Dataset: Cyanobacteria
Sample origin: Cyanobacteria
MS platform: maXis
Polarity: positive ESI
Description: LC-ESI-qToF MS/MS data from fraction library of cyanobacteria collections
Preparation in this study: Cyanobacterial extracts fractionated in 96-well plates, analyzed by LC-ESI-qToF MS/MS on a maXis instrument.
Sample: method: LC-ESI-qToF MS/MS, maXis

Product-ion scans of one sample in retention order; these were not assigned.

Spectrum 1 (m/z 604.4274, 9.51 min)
S (over 33%) at m/z 604.419.
M (8 to 33%) at m/z 209.134, 262.922.
W (up to 8%) at m/z 128.955, 129.988, 147.114, 201.166, 226.942, 253.155, 315.188, 333.957, 385.265, 398.240, 400.810, 401.938, 402.793, 404.905, 602.355.

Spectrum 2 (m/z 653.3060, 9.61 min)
S (over 33%) at m/z 653.299.
M (8 to 33%) at m/z 181.085, 203.145, 315.224, 327.191, 337.203, 379.928, 403.277, 550.287, 551.252, 576.280, 585.410, 620.414, 646.012, 650.456, 651.243, 651.312, 651.403.

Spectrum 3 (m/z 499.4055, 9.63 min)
S (over 33%) at m/z 193.067, 226.950, 496.580.
M (8 to 33%) at m/z 158.960, 179.151, 184.897, 202.901, 227.955, 228.954, 285.063, 320.861, 329.120, 431.182, 432.171, 452.394, 463.275, 463.797, 496.317.

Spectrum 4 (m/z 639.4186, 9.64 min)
S (over 33%) at m/z 559.272, 560.273, 637.302.
M (8 to 33%) at m/z 504.249, 549.287, 561.285, 578.275, 587.268, 619.292, 620.298.
W (up to 8%) at m/z 475.202, 503.239, 515.252, 516.237, 532.236, 541.228, 591.289, 636.296.

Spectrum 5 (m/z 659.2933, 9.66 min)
S (over 33%) at m/z 659.284.
M (8 to 33%) at m/z 169.194, 499.209, 526.228, 537.226, 599.260, 600.266, 601.260, 616.309, 627.266, 655.407, 656.856, 657.373.
W (up to 8%) at m/z 496.260, 521.186, 524.813, 572.268, 655.882.

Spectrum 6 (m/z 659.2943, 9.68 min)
S (over 33%) at m/z 526.184, 537.226, 538.230, 583.254, 599.262, 600.266, 627.253, 641.269, 642.270, 657.360.
M (8 to 33%) at m/z 108.081, 262.866, 540.220, 559.256, 581.212, 592.861, 613.354, 628.257.

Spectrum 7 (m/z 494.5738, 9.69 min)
S (over 33%) at m/z 186.089, 226.946, 227.244, 240.258, 242.286, 263.086, 266.880, 356.883, 364.856, 365.199, 381.115, 386.010, 451.267, 455.355, 477.407, 479.824, 492.206, 492.547.

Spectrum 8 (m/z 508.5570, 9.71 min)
S (over 33%) at m/z 114.059, 133.092, 167.039, 182.184, 186.880, 256.265, 257.259, 270.308, 291.938, 327.179, 343.188, 421.220, 441.243, 441.281, 450.282, 475.288, 506.325, 506.661.

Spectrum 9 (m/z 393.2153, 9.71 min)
S (over 33%) at m/z 114.097, 121.030, 150.025, 158.959, 226.954, 245.135, 347.130, 367.187, 390.335, 391.181, 391.203.

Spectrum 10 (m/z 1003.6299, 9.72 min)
S (over 33%) at m/z 659.282.
M (8 to 33%) at m/z 158.967, 197.977, 255.115, 270.973, 398.875, 415.270, 430.916, 494.565, 495.562, 537.260, 618.759, 621.177, 660.285, 661.297, 662.298, 686.793, 1000.690.

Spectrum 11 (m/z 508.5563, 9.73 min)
S (over 33%) at m/z 125.133, 200.954, 217.062, 242.293, 256.261, 256.290, 270.311, 284.294, 306.890, 317.907, 342.194, 362.178, 367.340, 412.246, 490.398, 504.751, 506.335, 506.525.

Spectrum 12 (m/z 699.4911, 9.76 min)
S (over 33%) at m/z 226.950, 430.910, 498.903, 697.447.
M (8 to 33%) at m/z 161.112, 200.081, 265.965, 284.955, 300.823, 362.920, 365.896, 388.196, 408.268, 499.974, 513.431, 582.436, 637.424, 697.396.
